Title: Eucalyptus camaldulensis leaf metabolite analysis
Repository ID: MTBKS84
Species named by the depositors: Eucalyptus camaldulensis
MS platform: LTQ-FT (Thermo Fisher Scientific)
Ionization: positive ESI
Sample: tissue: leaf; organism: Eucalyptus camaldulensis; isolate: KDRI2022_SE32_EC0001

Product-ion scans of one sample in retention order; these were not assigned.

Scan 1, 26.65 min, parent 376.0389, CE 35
No.;m/z (Th);INTENSITY
1;307.9614;100

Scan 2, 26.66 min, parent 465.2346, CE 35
No.;m/z (Th);INTENSITY
1;303.1232;100
2;349.1815;54
3;447.2557;47
4;379.0953;30
5;277.0289;26
6;347.0808;14
7;348.0843;13
8;429.2486;11
9;397.2657;10
10;333.2363;6
11;324.0354;6
12;202.9915;6
13;375.1929;6
14;205.1026;5

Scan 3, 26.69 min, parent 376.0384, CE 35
No.;m/z (Th);INTENSITY
1;307.9857;100

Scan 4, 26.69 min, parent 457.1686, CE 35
No.;m/z (Th);INTENSITY
1;413.1963;100
2;371.2896;9
3;289.0666;5
4;227.1650;3
5;245.1085;3
6;395.2063;2

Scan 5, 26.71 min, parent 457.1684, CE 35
No.;m/z (Th);INTENSITY
1;413.2445;100
2;371.2202;9
3;289.1882;4
4;245.0693;3
5;227.0984;3
6;395.2534;2

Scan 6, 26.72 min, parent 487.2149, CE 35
No.;m/z (Th);INTENSITY
1;335.1036;100
2;355.0209;39
3;193.0814;12
4;325.1701;4
5;275.1777;3
6;333.1679;2
7;469.1202;1
8;441.1411;1

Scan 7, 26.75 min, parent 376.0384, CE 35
No.;m/z (Th);INTENSITY
1;307.9634;100

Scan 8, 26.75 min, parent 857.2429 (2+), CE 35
No.;m/z (Th);INTENSITY
1;1295.1567;100
2;784.2759;84
3;643.1089;45
4;648.2456;39
5;716.0861;35
6;711.2921;29
7;575.1780;17
8;1296.1796;15
9;1567.1367;13
10;570.1974;10
11;1149.0093;9
12;1021.0168;7
13;775.2299;7
14;553.1572;7

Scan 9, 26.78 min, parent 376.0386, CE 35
No.;m/z (Th);INTENSITY
1;307.9771;100

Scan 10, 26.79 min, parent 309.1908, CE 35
No.;m/z (Th);INTENSITY
1;245.0594;100
2;281.0193;99
3;282.0553;79
4;246.0744;66
5;244.0659;38
6;266.9434;36
7;147.0619;24
8;201.9746;23
9;202.9509;22
10;203.9954;21
11;267.9776;21
12;209.1345;17
13;265.9102;15
14;210.1799;13

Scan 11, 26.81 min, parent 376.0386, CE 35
No.;m/z (Th);INTENSITY
1;307.9973;100

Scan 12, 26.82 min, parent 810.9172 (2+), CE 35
No.;m/z (Th);INTENSITY
1;736.5589;100
2;679.8706;33
3;680.4972;23
4;788.1224;21
5;1164.5023;17
6;665.9954;13
7;722.6042;13
8;1165.6494;9
9;1065.5337;8
10;737.4348;8
11;793.6401;7
12;1221.5592;6
13;727.7360;5
14;1066.5494;4

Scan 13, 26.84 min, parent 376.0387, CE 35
No.;m/z (Th);INTENSITY
1;307.9579;100

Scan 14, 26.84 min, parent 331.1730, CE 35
No.;m/z (Th);INTENSITY
1;185.0050;100
2;313.1640;49
3;285.2408;42
4;168.9880;30
5;199.1852;26
6;295.1601;19
7;264.2159;19
8;241.1689;17
9;203.1679;16
10;193.1373;16
11;250.0742;12
12;271.3360;12
13;211.0321;12
14;173.0383;10

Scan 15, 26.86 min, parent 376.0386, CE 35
No.;m/z (Th);INTENSITY
1;307.9479;100

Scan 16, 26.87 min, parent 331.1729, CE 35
No.;m/z (Th);INTENSITY
1;185.0733;100
2;313.0668;56
3;169.1385;51
4;199.0492;42
5;211.1861;32
6;285.1629;30
7;241.2086;24
8;264.7691;18
9;289.2627;17
10;271.1584;11
11;316.1877;11
12;142.8817;9
13;257.9772;7
14;243.2701;5

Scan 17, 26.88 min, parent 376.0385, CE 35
No.;m/z (Th);INTENSITY
1;307.9753;100

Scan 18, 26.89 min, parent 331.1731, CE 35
No.;m/z (Th);INTENSITY
1;185.0269;100
2;169.1899;43
3;313.1931;36
4;199.2359;36
5;285.0958;23
6;241.1166;14
7;270.7280;13
8;202.8726;10
9;289.2518;8
10;287.0642;7
11;151.1520;5
12;173.0930;4
13;267.0211;4
14;265.0838;3

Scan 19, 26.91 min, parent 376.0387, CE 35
No.;m/z (Th);INTENSITY
1;307.9788;100

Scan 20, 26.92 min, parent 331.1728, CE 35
No.;m/z (Th);INTENSITY
1;199.1575;100
2;185.0413;96
3;313.2350;77
4;285.2166;76
5;169.1329;71
6;203.0194;32
7;255.0324;28
8;211.1996;24
9;289.0467;15
10;271.1870;12
11;256.9616;11
12;229.1458;10
13;166.1531;9
14;295.1940;9

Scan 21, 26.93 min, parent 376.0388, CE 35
No.;m/z (Th);INTENSITY
1;307.9518;100

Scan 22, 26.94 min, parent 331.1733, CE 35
No.;m/z (Th);INTENSITY
1;185.0931;100
2;203.1381;65
3;169.0985;62
4;285.2183;55
5;313.1361;45
6;199.1713;41
7;241.2605;29
8;211.2616;20
9;316.3058;17
10;287.2727;16
11;275.2559;15
12;303.1307;15
13;309.7280;13
14;321.9577;13

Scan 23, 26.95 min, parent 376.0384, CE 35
No.;m/z (Th);INTENSITY
1;307.9515;100

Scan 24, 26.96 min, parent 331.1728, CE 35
No.;m/z (Th);INTENSITY
1;203.1293;100
2;185.1111;87
3;313.1059;47
4;169.0530;42
5;199.1158;33
6;285.1974;23
7;211.1330;19
8;271.2405;10
9;104.8540;10
10;321.9185;10
11;241.1414;9
12;207.0346;9
13;299.3593;9
14;236.9889;8

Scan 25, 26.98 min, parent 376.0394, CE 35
No.;m/z (Th);INTENSITY
1;307.9740;100

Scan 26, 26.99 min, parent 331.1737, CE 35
No.;m/z (Th);INTENSITY
1;203.0642;100
2;185.1464;64
3;313.1384;47
4;169.1229;42
5;199.1261;16
6;143.1359;15
7;241.1264;15
8;322.0364;15
9;295.1489;10
10;287.0942;9
11;173.0720;9
12;303.2166;9
13;310.3817;9
14;257.9760;7

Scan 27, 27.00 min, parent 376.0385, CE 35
No.;m/z (Th);INTENSITY
1;307.9360;100

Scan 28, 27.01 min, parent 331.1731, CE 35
No.;m/z (Th);INTENSITY
1;203.1591;100
2;185.0752;69
3;169.1135;46
4;313.1021;36
5;241.1071;12
6;287.1925;10
7;211.2439;10
8;143.1355;10
9;285.2761;9
10;253.1909;8
11;231.0644;7
12;199.1356;7
13;322.0769;6
14;257.1484;5

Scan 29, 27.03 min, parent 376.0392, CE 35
No.;m/z (Th);INTENSITY
1;307.9615;100

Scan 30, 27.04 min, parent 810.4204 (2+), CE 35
No.;m/z (Th);INTENSITY
1;736.5727;100
2;680.0401;56
3;1164.5425;17
4;788.5309;13
5;787.8145;11
6;1165.5818;10
7;793.5066;9
8;737.4897;8
9;665.8004;8
10;1065.4758;8
11;723.0313;7
12;722.4158;7
13;1221.5824;7
14;680.9565;6

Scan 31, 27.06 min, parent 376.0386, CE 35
No.;m/z (Th);INTENSITY
1;307.9679;100

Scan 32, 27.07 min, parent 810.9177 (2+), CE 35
No.;m/z (Th);INTENSITY
1;736.3709;100
2;737.0166;77
3;679.8572;55
4;680.4928;36
5;788.0826;29
6;1164.5514;27
7;722.6641;22
8;666.0829;22
9;1165.5889;16
10;1065.4487;13
11;1221.5508;12
12;793.5589;10
13;727.7048;9
14;1222.5891;7

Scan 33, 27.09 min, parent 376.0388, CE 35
No.;m/z (Th);INTENSITY
1;307.9801;100

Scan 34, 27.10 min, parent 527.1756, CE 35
No.;m/z (Th);INTENSITY
1;351.1818;100
2;509.2028;50
3;199.1449;13
4;467.2403;8
5;361.1964;5
6;333.1138;5
7;365.2836;4
8;437.2693;3
9;435.2242;2
10;481.1760;2
11;347.2092;2
12;455.2415;2
13;491.3130;2
14;465.1903;1

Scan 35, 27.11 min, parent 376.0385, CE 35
No.;m/z (Th);INTENSITY
1;307.9604;100

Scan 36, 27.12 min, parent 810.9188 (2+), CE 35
No.;m/z (Th);INTENSITY
1;736.3925;100
2;737.0199;79
3;679.8484;58
4;680.5145;39
5;1164.5399;29
6;722.7074;26
7;666.0659;25
8;787.9445;21
9;1165.5657;17
10;788.5937;15
11;1065.5110;15
12;1221.5710;13
13;793.1993;13
14;727.7388;7

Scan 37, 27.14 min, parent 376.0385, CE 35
No.;m/z (Th);INTENSITY
1;307.9959;100

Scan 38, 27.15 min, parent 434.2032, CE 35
No.;m/z (Th);INTENSITY
1;273.1784;100
2;294.9083;33
3;258.7994;10
4;284.9979;6
5;219.0493;4
6;424.7751;3
7;398.9586;3
8;398.3204;3
9;240.9596;2
10;266.9383;2
11;189.0558;2
12;147.0869;2
13;255.0306;1
14;276.9101;1

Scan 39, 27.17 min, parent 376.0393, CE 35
No.;m/z (Th);INTENSITY
1;307.9565;100

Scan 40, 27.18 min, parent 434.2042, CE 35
No.;m/z (Th);INTENSITY
1;273.2018;100
2;294.9307;19
3;258.7996;7
4;398.6532;4
5;285.1458;3
6;219.0742;3
7;294.2473;2
8;407.0113;2
9;424.8704;2
10;315.2166;1
11;255.1360;1
12;416.1647;1
13;241.0103;1
14;201.1550;1

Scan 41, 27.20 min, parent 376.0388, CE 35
No.;m/z (Th);INTENSITY
1;307.9687;100

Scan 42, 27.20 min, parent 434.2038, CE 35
No.;m/z (Th);INTENSITY
1;273.1880;100
2;295.0536;17
3;258.7606;8
4;398.7635;4
5;284.9420;3
6;219.0597;3
7;407.1835;2
8;416.3990;2
9;147.0845;1
10;315.1747;1
11;254.9124;1
12;397.7899;1
13;236.9694;1
14;189.1764;1

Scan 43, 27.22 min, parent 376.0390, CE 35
No.;m/z (Th);INTENSITY
1;307.9659;100

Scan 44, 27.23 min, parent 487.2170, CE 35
No.;m/z (Th);INTENSITY
1;333.1067;100
2;443.2407;68
3;335.2098;44
4;355.2643;40
5;469.1773;22
6;477.9230;12
7;321.3373;8
8;441.0299;8
9;351.2362;7
10;319.1632;5
11;369.1068;5
12;401.2081;4
13;425.3346;4
14;381.3500;3

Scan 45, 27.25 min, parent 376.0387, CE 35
No.;m/z (Th);INTENSITY
1;307.9580;100

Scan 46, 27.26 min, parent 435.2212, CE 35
No.;m/z (Th);INTENSITY
1;273.2004;100
2;274.2048;6
3;315.2249;1

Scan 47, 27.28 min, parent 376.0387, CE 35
No.;m/z (Th);INTENSITY
1;307.9833;100

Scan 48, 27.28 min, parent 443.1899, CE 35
No.;m/z (Th);INTENSITY
1;351.1402;100
2;425.2068;36
3;397.1621;12
4;259.2027;10
5;362.3400;8
6;357.2086;8
7;352.2439;6
8;281.1965;4
9;327.1334;3
10;381.1305;2
11;277.0628;2
12;434.1320;2
13;426.2465;2
14;191.9668;2

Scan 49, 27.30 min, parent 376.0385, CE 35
No.;m/z (Th);INTENSITY
1;307.9719;100

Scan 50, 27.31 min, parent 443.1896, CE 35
No.;m/z (Th);INTENSITY
1;351.1721;100
2;425.1820;25
3;259.1975;13
4;362.0784;10
5;357.2559;7
6;397.1310;6
7;426.2958;6
8;281.1152;5
9;352.1540;5
10;433.6801;4
11;380.9104;4
12;277.0254;3
13;369.1587;3
14;385.2730;2

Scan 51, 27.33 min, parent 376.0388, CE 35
No.;m/z (Th);INTENSITY
1;307.9756;100

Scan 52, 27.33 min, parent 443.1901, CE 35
No.;m/z (Th);INTENSITY
1;351.1729;100
2;425.2288;31
3;259.1483;10
4;281.1737;8
5;362.0667;6
6;397.2051;6
7;357.2398;6
8;434.1022;5
9;352.2150;3
10;369.2499;2
11;279.2846;2
12;399.2117;2
13;353.0836;2
14;407.1847;1

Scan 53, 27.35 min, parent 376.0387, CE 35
No.;m/z (Th);INTENSITY
1;307.9454;100

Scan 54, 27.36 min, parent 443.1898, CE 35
No.;m/z (Th);INTENSITY
1;351.2224;100
2;425.2544;36
3;259.1690;13
4;281.1815;9
5;362.1518;8
6;433.9012;8
7;352.3157;7
8;357.2430;7
9;426.2088;6
10;397.3274;5
11;385.3658;4
12;399.2108;4
13;354.9653;4
14;407.2272;3

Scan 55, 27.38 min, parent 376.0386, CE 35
No.;m/z (Th);INTENSITY
1;307.9679;100

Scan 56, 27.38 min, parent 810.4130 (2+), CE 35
No.;m/z (Th);INTENSITY
1;736.6207;100
2;679.8288;33
3;680.5133;21
4;788.1042;18
5;1164.5063;17
6;666.0372;12
7;722.3870;9
8;1165.5352;8
9;1221.5815;8
10;793.1412;7
11;1065.4457;7
12;723.0235;7
13;727.8069;5
14;1222.5217;4

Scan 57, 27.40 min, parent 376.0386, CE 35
No.;m/z (Th);INTENSITY
1;307.9648;100

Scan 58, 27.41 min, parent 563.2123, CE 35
No.;m/z (Th);INTENSITY
1;515.2195;100
2;366.1890;91
3;401.1821;54
4;367.1820;32
5;545.1680;25
6;337.1782;21
7;365.2206;15
8;443.1738;14
9;379.1401;14
10;516.2411;13
11;517.1649;8
12;352.2435;8
13;233.1926;5
14;351.0637;5

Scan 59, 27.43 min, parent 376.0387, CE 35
No.;m/z (Th);INTENSITY
1;307.9756;100

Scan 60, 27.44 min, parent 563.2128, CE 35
No.;m/z (Th);INTENSITY
1;515.2003;100
2;366.2024;100
3;401.1910;60
4;367.1858;36
5;337.2089;25
6;545.2184;24
7;443.1981;20
8;365.3728;18
9;379.1628;15
10;516.2156;12
11;351.0703;8
12;352.1737;8
13;233.1325;7
14;517.1829;4

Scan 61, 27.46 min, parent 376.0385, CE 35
No.;m/z (Th);INTENSITY
1;307.9855;100

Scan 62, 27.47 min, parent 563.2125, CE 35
No.;m/z (Th);INTENSITY
1;515.1919;100
2;366.1949;97
3;401.1912;46
4;367.1845;28
5;337.2019;22
6;545.2318;21
7;379.2250;18
8;365.1356;15
9;443.1986;15
10;351.0735;9
11;352.2123;8
12;516.2131;8
13;233.1985;5
14;402.2918;4

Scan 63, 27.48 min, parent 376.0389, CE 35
No.;m/z (Th);INTENSITY
1;307.9846;100

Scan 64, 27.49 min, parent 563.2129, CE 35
No.;m/z (Th);INTENSITY
1;366.2008;100
2;515.2450;92
3;401.2238;48
4;367.1801;28
5;545.3256;19
6;337.1791;19
7;443.2885;14
8;365.1447;13
9;379.2724;11
10;516.2290;9
11;233.0987;5
12;352.1790;5
13;351.1468;5
14;527.3641;4

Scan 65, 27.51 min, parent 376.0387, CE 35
No.;m/z (Th);INTENSITY
1;307.9886;100

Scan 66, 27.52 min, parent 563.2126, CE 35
No.;m/z (Th);INTENSITY
1;515.2150;100
2;366.1452;88
3;401.2061;44
4;367.2394;30
5;337.2444;23
6;545.1815;23
7;365.2338;18
8;443.3007;16
9;379.1856;15
10;351.1703;9
11;352.1137;7
12;527.2217;5
13;233.2130;5
14;516.1418;5

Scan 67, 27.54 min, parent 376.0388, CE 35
No.;m/z (Th);INTENSITY
1;307.9712;100

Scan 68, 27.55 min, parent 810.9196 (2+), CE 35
No.;m/z (Th);INTENSITY
1;736.5762;100
2;680.0518;58
3;788.1262;20
4;1164.5110;18
5;666.0914;14
6;722.5534;12
7;1165.5474;10
8;1065.4829;8
9;1221.5929;8
10;793.0718;8
11;737.4640;7
12;728.0530;6
13;793.8908;5
14;1066.4946;4

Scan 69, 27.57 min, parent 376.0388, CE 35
No.;m/z (Th);INTENSITY
1;307.9449;100

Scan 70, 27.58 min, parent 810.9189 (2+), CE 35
No.;m/z (Th);INTENSITY
1;736.5828;100
2;679.8552;30
3;680.4886;21
4;1164.5247;18
5;666.1082;16
6;722.6575;14
7;787.9808;10
8;737.4662;9
9;788.7200;9
10;1065.5203;9
11;1165.5559;8
12;793.2234;7
13;1221.5837;6
14;1222.6146;5

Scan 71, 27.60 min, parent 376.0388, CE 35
No.;m/z (Th);INTENSITY
1;307.9758;100

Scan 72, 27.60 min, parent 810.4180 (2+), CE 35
No.;m/z (Th);INTENSITY
1;736.5762;100
2;680.0803;52
3;666.0793;15
4;1164.5457;15
5;722.6827;12
6;787.9034;9
7;1165.5454;9
8;788.5346;8
9;737.4390;8
10;1065.4595;8
11;1221.5742;7
12;793.6323;6
13;1222.5850;5
14;680.9947;4

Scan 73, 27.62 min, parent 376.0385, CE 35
No.;m/z (Th);INTENSITY
1;307.9752;100

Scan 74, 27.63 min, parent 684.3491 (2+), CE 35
No.;m/z (Th);INTENSITY
1;514.2048;100
2;518.1388;98
3;666.1744;96
4;522.1370;75
5;624.2310;72
6;565.8806;52
7;521.3589;45
8;539.1071;39
9;594.3096;34
10;667.3743;29
11;640.3121;28
12;657.8693;27
13;597.4860;27
14;598.5034;26

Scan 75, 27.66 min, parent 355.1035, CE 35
No.;m/z (Th);INTENSITY
1;193.0781;100
2;203.1191;1

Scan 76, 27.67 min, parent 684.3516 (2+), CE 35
No.;m/z (Th);INTENSITY
1;518.1850;100
2;521.7625;41
3;662.8081;39
4;522.4725;36
5;430.9954;28
6;624.3021;27
7;512.9532;19
8;343.0735;19
9;667.0547;15
10;625.2141;14
11;594.3580;14
12;617.6019;14
13;612.6147;14
14;356.0707;13

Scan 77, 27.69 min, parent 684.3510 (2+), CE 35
No.;m/z (Th);INTENSITY
1;518.1331;100
2;666.3705;42
3;522.2936;35
4;490.7014;20
5;431.0220;17
6;624.3348;16
7;539.2557;15
8;521.3845;11
9;523.2335;11
10;559.2593;10
11;703.1443;9
12;597.4529;9
13;550.7969;8
14;654.3469;7

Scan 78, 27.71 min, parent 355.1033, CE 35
No.;m/z (Th);INTENSITY
1;193.0612;100
2;203.1043;2

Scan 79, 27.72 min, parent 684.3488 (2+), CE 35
No.;m/z (Th);INTENSITY
1;518.1378;100
2;624.2982;70
3;666.2706;69
4;522.2444;61
5;598.4567;41
6;521.2772;34
7;419.4512;32
8;594.3024;26
9;597.3007;24
10;523.1040;23
11;667.3168;18
12;431.1152;17
13;703.1418;17
14;601.2975;16

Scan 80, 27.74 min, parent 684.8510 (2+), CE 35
No.;m/z (Th);INTENSITY
1;518.1069;100
2;431.1259;18
3;703.2036;16
4;490.8929;11
5;550.9380;8
6;822.5954;3
7;762.7164;3
8;490.2122;2
9;519.0848;2
10;761.9585;2
11;550.2374;1

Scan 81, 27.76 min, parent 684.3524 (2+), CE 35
No.;m/z (Th);INTENSITY
1;518.0947;100
2;654.4151;28
3;703.2432;25
4;594.3273;25
5;597.3174;22
6;522.2062;19
7;639.6074;16
8;564.3001;13
9;523.1871;12
10;666.2806;12
11;550.9119;11
12;420.4937;11
13;396.2416;10
14;822.9111;10

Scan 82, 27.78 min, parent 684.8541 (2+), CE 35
No.;m/z (Th);INTENSITY
1;518.0825;100
2;431.1115;19
3;703.2061;16
4;490.9561;9
5;550.9522;8
6;490.3439;5
7;518.7864;3
8;822.6520;3
9;762.4164;3
10;550.3038;2
11;761.4934;1
12;821.7154;1
13;371.2537;1

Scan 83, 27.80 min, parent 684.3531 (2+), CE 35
No.;m/z (Th);INTENSITY
1;518.2701;100
2;490.7755;25
3;703.1915;25
4;430.9429;22
5;522.2696;21
6;666.3596;17
7;624.2936;13
8;550.5458;12
9;504.3635;10
10;534.2419;9
11;598.4290;9
12;521.2874;8
13;654.0510;8
14;503.2008;8

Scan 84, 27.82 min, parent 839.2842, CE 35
No.;m/z (Th);INTENSITY
1;693.0278;100
2;421.0911;37
3;418.9723;36
4;557.0761;19
5;547.0312;19
6;539.0940;17
7;273.0493;17
8;702.9999;11
9;685.0639;10
10;567.1114;10
11;564.9771;9
12;257.1585;9
13;401.1442;9
14;359.2018;9

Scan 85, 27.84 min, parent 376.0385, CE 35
No.;m/z (Th);INTENSITY
1;308.0002;100

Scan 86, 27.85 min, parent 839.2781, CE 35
No.;m/z (Th);INTENSITY
1;693.0522;100
2;419.0264;40
3;421.0952;40
4;557.0295;20
5;547.0544;19
6;273.0444;17
7;539.0554;15
8;567.0103;15
9;685.1058;13
10;703.0078;12
11;359.1740;11
12;401.1217;11
13;403.0590;9
14;565.1155;9

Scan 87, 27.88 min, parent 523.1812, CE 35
No.;m/z (Th);INTENSITY
1;355.0854;100
2;356.2002;1

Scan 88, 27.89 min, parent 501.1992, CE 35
No.;m/z (Th);INTENSITY
1;317.0953;100
2;455.1090;18
3;483.1751;17
4;339.2012;6
5;417.1140;5
6;309.0886;3
7;439.2181;3
8;308.2451;3
9;465.1369;3
10;335.2502;2
11;397.2573;2
12;207.2310;2
13;369.2556;2
14;492.1801;2

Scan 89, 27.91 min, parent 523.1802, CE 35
No.;m/z (Th);INTENSITY
1;355.0724;100
2;356.0775;2

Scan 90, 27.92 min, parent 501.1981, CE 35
No.;m/z (Th);INTENSITY
1;317.0963;100
2;455.1896;26
3;483.1966;21
4;417.2672;7
5;339.1685;4
6;309.1689;4
7;308.1729;4
8;457.2423;3
9;349.1434;3
10;441.2005;3
11;465.2852;3
12;492.2589;2
13;439.2455;2
14;397.2281;2

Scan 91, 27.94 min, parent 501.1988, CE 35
No.;m/z (Th);INTENSITY
1;317.1005;100
2;455.1336;49
3;483.2619;33
4;417.1344;11
5;339.1653;11
6;457.3750;7
7;309.1924;7
8;492.2231;6
9;308.2020;6
10;335.0690;5
11;465.1486;5
12;441.1019;5
13;439.2221;4
14;349.2193;4
